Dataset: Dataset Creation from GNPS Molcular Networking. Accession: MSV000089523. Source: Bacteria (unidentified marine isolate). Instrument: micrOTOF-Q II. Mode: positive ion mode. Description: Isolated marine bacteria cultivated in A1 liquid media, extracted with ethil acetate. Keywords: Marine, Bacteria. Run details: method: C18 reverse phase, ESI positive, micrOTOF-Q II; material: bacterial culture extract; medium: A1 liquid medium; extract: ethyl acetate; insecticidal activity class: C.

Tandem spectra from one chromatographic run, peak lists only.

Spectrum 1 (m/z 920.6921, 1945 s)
mz 111.1227 intensity 375, mz 116.0456 intensity 437, mz 119.0739 intensity 428, mz 131.0636 intensity 401, mz 133.0884 intensity 473, mz 323.2257 intensity 410, mz 347.1992 intensity 366, mz 352.7233 intensity 437, mz 398.2047 intensity 375, mz 441.2707 intensity 544, mz 714.3058 intensity 446, mz 787.9855 intensity 357, mz 905.6649 intensity 999, mz 906.6886 intensity 384

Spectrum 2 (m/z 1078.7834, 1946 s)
mz 109.0954 intensity 126, mz 113.0494 intensity 55, mz 116.0785 intensity 62, mz 117.0918 intensity 129, mz 277.3006 intensity 56, mz 361.0236 intensity 52, mz 399.1812 intensity 67, mz 420.2913 intensity 48, mz 826.4894 intensity 46, mz 908.4392 intensity 45, mz 920.6558 intensity 67, mz 935.3103 intensity 49, mz 1063.7078 intensity 65, mz 1078.7802 intensity 999

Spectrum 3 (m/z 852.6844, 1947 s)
mz 117.0895 intensity 413, mz 135.1082 intensity 317, mz 139.0670 intensity 338, mz 255.2207 intensity 455, mz 277.7550 intensity 455, mz 283.2582 intensity 999, mz 284.2785 intensity 475, mz 285.1133 intensity 303, mz 357.2984 intensity 317, mz 358.7528 intensity 386, mz 394.8868 intensity 365, mz 434.8002 intensity 324, mz 499.3258 intensity 338, mz 521.8790 intensity 303

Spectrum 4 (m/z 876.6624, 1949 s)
mz 111.1113 intensity 113, mz 133.1246 intensity 100, mz 284.7151 intensity 106, mz 307.2464 intensity 126, mz 309.2055 intensity 130, mz 313.3094 intensity 117, mz 357.3231 intensity 152, mz 371.6656 intensity 109, mz 384.2030 intensity 109, mz 471.0978 intensity 999, mz 472.0989 intensity 343, mz 473.0856 intensity 193, mz 860.6240 intensity 456, mz 861.6298 intensity 317

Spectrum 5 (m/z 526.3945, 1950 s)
mz 89.0567 intensity 115, mz 125.1299 intensity 138, mz 133.0753 intensity 201, mz 285.2784 intensity 662, mz 287.3084 intensity 148, mz 298.3495 intensity 139, mz 327.1926 intensity 399, mz 329.3062 intensity 150, mz 449.3734 intensity 175, mz 507.4290 intensity 502, mz 508.4434 intensity 125, mz 523.5966 intensity 999, mz 524.4090 intensity 162, mz 524.5916 intensity 356

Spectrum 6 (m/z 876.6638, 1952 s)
mz 116.0483 intensity 375, mz 134.0881 intensity 146, mz 309.1880 intensity 277, mz 324.7424 intensity 158, mz 358.3384 intensity 280, mz 395.2822 intensity 131, mz 445.2169 intensity 134, mz 471.0926 intensity 999, mz 472.0986 intensity 152, mz 481.7990 intensity 165, mz 610.3627 intensity 140, mz 860.6386 intensity 146, mz 861.6326 intensity 451, mz 862.6329 intensity 271

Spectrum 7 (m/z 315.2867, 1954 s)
mz 300.1581 intensity 999

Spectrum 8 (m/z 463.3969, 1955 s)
mz 76.9213 intensity 487, mz 89.0631 intensity 487, mz 95.0751 intensity 563, mz 103.0758 intensity 500, mz 129.1040 intensity 717, mz 269.1682 intensity 653, mz 295.2142 intensity 999, mz 301.2883 intensity 666, mz 315.2823 intensity 871, mz 335.2151 intensity 474, mz 359.3028 intensity 589, mz 376.8198 intensity 589, mz 423.2481 intensity 487, mz 443.3591 intensity 551

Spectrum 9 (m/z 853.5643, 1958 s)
mz 115.0687 intensity 517, mz 133.0858 intensity 844, mz 276.1970 intensity 775, mz 283.2154 intensity 827, mz 301.7052 intensity 706, mz 307.2315 intensity 637, mz 337.7184 intensity 896, mz 447.1330 intensity 517, mz 499.8524 intensity 999, mz 558.4126 intensity 758, mz 577.9011 intensity 758, mz 650.3840 intensity 586, mz 757.4666 intensity 586, mz 822.6251 intensity 637

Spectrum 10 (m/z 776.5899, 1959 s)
mz 99.0383 intensity 68, mz 135.0915 intensity 59, mz 255.2420 intensity 129, mz 335.7515 intensity 106, mz 371.0806 intensity 75, mz 389.7537 intensity 65, mz 585.3895 intensity 66, mz 647.4297 intensity 114, mz 648.4378 intensity 106, mz 754.5017 intensity 58, mz 760.5552 intensity 130, mz 761.5709 intensity 82, mz 761.8833 intensity 70, mz 776.5883 intensity 999

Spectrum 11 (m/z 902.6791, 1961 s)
mz 109.1021 intensity 612, mz 115.0699 intensity 877, mz 133.0808 intensity 877, mz 309.1871 intensity 816, mz 324.2451 intensity 571, mz 327.1929 intensity 714, mz 394.3131 intensity 734, mz 428.3581 intensity 918, mz 481.3162 intensity 856, mz 546.2963 intensity 754, mz 561.3643 intensity 897, mz 754.6200 intensity 612, mz 843.5281 intensity 999, mz 887.6266 intensity 836

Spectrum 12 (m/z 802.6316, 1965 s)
mz 101.0668 intensity 60, mz 104.1143 intensity 50, mz 117.0817 intensity 47, mz 130.0375 intensity 45, mz 178.1680 intensity 53, mz 254.1680 intensity 59, mz 309.1213 intensity 44, mz 312.2263 intensity 50, mz 313.0937 intensity 44, mz 321.2429 intensity 65, mz 362.2130 intensity 46, mz 536.0540 intensity 44, mz 762.5186 intensity 45, mz 802.6218 intensity 999

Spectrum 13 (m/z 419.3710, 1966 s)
mz 97.0603 intensity 338, mz 108.0295 intensity 220, mz 117.0791 intensity 227, mz 131.1026 intensity 269, mz 277.2245 intensity 214, mz 282.2459 intensity 331, mz 295.2390 intensity 510, mz 296.2223 intensity 999, mz 302.0968 intensity 958, mz 343.3932 intensity 193, mz 365.3297 intensity 407, mz 387.4022 intensity 262, mz 399.3818 intensity 220, mz 401.3530 intensity 227

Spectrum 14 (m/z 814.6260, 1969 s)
mz 97.0958 intensity 46, mz 117.0860 intensity 47, mz 177.1097 intensity 34, mz 309.1964 intensity 60, mz 309.7046 intensity 51, mz 338.3062 intensity 40, mz 339.3268 intensity 99, mz 383.3524 intensity 32, mz 547.3264 intensity 49, mz 797.5997 intensity 114, mz 798.5980 intensity 319, mz 799.6011 intensity 99, mz 800.5980 intensity 68, mz 814.6201 intensity 999

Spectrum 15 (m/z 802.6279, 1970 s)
mz 105.0709 intensity 66, mz 109.0975 intensity 61, mz 111.1112 intensity 62, mz 292.1549 intensity 56, mz 301.2670 intensity 72, mz 303.2115 intensity 68, mz 349.2450 intensity 64, mz 365.7945 intensity 53, mz 380.7665 intensity 87, mz 460.3582 intensity 61, mz 519.5371 intensity 59, mz 574.6078 intensity 66, mz 579.4446 intensity 73, mz 802.6200 intensity 999

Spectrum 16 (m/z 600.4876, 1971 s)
mz 121.0601 intensity 127, mz 273.1831 intensity 53, mz 359.2009 intensity 389, mz 360.2138 intensity 52, mz 471.1053 intensity 43, mz 471.3283 intensity 999, mz 472.1103 intensity 41, mz 472.3262 intensity 236, mz 473.3369 intensity 177, mz 583.4510 intensity 229, mz 584.4697 intensity 88, mz 585.4448 intensity 58, mz 597.4592 intensity 42, mz 598.4999 intensity 52

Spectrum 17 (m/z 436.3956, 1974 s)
mz 89.0546 intensity 239, mz 101.0544 intensity 166, mz 109.1000 intensity 158, mz 111.1071 intensity 189, mz 127.1463 intensity 207, mz 131.1115 intensity 234, mz 155.1585 intensity 180, mz 285.2873 intensity 918, mz 292.2530 intensity 185, mz 343.3174 intensity 999, mz 381.2618 intensity 239, mz 384.3519 intensity 162, mz 400.2521 intensity 153, mz 419.3796 intensity 774

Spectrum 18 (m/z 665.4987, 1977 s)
mz 115.0926 intensity 324, mz 117.0928 intensity 411, mz 291.2113 intensity 759, mz 301.0734 intensity 224, mz 341.3436 intensity 237, mz 349.2572 intensity 230, mz 407.2887 intensity 317, mz 408.3123 intensity 287, mz 505.3307 intensity 234, mz 541.4224 intensity 250, mz 563.3741 intensity 301, mz 623.4144 intensity 224, mz 662.4951 intensity 999, mz 663.4802 intensity 922

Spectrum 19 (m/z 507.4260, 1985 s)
mz 103.0728 intensity 999, mz 109.0441 intensity 879, mz 142.0645 intensity 919, mz 145.0682 intensity 799, mz 295.1819 intensity 899, mz 298.3354 intensity 859, mz 325.1834 intensity 699, mz 326.1876 intensity 999, mz 463.4479 intensity 739, mz 464.4311 intensity 799, mz 471.1985 intensity 759, mz 492.4330 intensity 959, mz 504.3456 intensity 759, mz 505.2238 intensity 680

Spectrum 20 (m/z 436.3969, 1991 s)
mz 97.0938 intensity 24, mz 107.0713 intensity 36, mz 117.0874 intensity 36, mz 133.0843 intensity 181, mz 151.0995 intensity 21, mz 270.3026 intensity 21, mz 299.2975 intensity 48, mz 313.3062 intensity 80, mz 357.3184 intensity 22, mz 375.3386 intensity 42, mz 419.3726 intensity 999, mz 420.3763 intensity 184

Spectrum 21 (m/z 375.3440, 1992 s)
mz 91.0526 intensity 355, mz 97.0897 intensity 355, mz 107.0696 intensity 365, mz 111.0369 intensity 336, mz 130.1632 intensity 240, mz 147.0809 intensity 480, mz 257.8094 intensity 394, mz 264.1236 intensity 394, mz 288.2677 intensity 461, mz 358.2430 intensity 327, mz 359.3368 intensity 279, mz 373.0453 intensity 144, mz 373.2079 intensity 999, mz 373.3697 intensity 643

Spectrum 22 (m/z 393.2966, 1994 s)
mz 103.0481 intensity 25, mz 106.0781 intensity 35, mz 108.0406 intensity 22, mz 112.1197 intensity 26, mz 116.0722 intensity 32, mz 133.0839 intensity 37, mz 151.0971 intensity 64, mz 281.1833 intensity 27, mz 299.3059 intensity 22, mz 339.2308 intensity 20, mz 346.0213 intensity 28, mz 375.3633 intensity 81, mz 376.3456 intensity 29, mz 393.2963 intensity 999

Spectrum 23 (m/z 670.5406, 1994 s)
mz 111.1094 intensity 11, mz 301.2695 intensity 119, mz 302.2839 intensity 14, mz 345.2926 intensity 25, mz 389.2772 intensity 15, mz 407.3442 intensity 12, mz 447.3683 intensity 23, mz 448.3531 intensity 20, mz 465.3843 intensity 17, mz 503.3051 intensity 20, mz 505.3185 intensity 13, mz 619.4139 intensity 17, mz 621.4100 intensity 14, mz 670.5418 intensity 999

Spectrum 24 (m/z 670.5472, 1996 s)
mz 117.0849 intensity 13, mz 279.1776 intensity 15, mz 301.0221 intensity 10, mz 301.2714 intensity 134, mz 302.2852 intensity 30, mz 371.2386 intensity 12, mz 389.2332 intensity 12, mz 389.3186 intensity 12, mz 407.3360 intensity 16, mz 447.3009 intensity 12, mz 448.3504 intensity 11, mz 459.2690 intensity 11, mz 505.3313 intensity 12, mz 670.5435 intensity 999

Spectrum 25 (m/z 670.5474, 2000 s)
mz 117.0884 intensity 7, mz 257.2509 intensity 6, mz 279.1753 intensity 17, mz 301.2720 intensity 141, mz 302.2718 intensity 48, mz 389.3050 intensity 13, mz 407.3334 intensity 20, mz 408.3499 intensity 6, mz 447.3726 intensity 31, mz 448.3659 intensity 8, mz 465.3809 intensity 8, mz 466.3851 intensity 6, mz 668.5909 intensity 7, mz 670.5425 intensity 999

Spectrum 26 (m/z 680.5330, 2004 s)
mz 291.2625 intensity 21, mz 309.2776 intensity 999, mz 310.2809 intensity 224, mz 311.2625 intensity 25, mz 314.7366 intensity 23, mz 335.2880 intensity 22, mz 337.3036 intensity 91, mz 663.5107 intensity 51, mz 665.5319 intensity 26, mz 677.4956 intensity 62, mz 678.4905 intensity 30, mz 680.5284 intensity 983

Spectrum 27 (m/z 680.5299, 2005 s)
mz 95.0831 intensity 37, mz 99.0398 intensity 29, mz 117.0863 intensity 45, mz 309.2771 intensity 987, mz 310.2807 intensity 125, mz 311.2889 intensity 45, mz 337.3107 intensity 48, mz 663.4819 intensity 35, mz 677.4896 intensity 51, mz 678.4965 intensity 42, mz 680.5297 intensity 999

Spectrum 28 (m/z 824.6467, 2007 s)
mz 95.0816 intensity 111, mz 110.0612 intensity 136, mz 255.2213 intensity 334, mz 256.2320 intensity 293, mz 257.2441 intensity 65, mz 277.1293 intensity 73, mz 289.0170 intensity 60, mz 299.2465 intensity 90, mz 408.9020 intensity 119, mz 446.3524 intensity 92, mz 480.5242 intensity 49, mz 800.2491 intensity 81, mz 820.5761 intensity 73, mz 824.6396 intensity 999

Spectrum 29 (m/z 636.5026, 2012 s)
mz 109.0987 intensity 21, mz 117.0892 intensity 41, mz 309.2769 intensity 999, mz 310.2789 intensity 194, mz 311.2779 intensity 25, mz 619.4724 intensity 25, mz 633.4839 intensity 58, mz 634.4742 intensity 42, mz 636.4995 intensity 722

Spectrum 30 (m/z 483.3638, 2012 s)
mz 271.1531 intensity 7, mz 283.1784 intensity 17, mz 285.2805 intensity 10, mz 286.2833 intensity 12, mz 313.3174 intensity 10, mz 316.2879 intensity 16, mz 441.1288 intensity 11, mz 452.2705 intensity 7, mz 461.1676 intensity 7, mz 475.0270 intensity 9, mz 480.4169 intensity 7, mz 480.7276 intensity 7, mz 481.3471 intensity 130, mz 483.3605 intensity 999
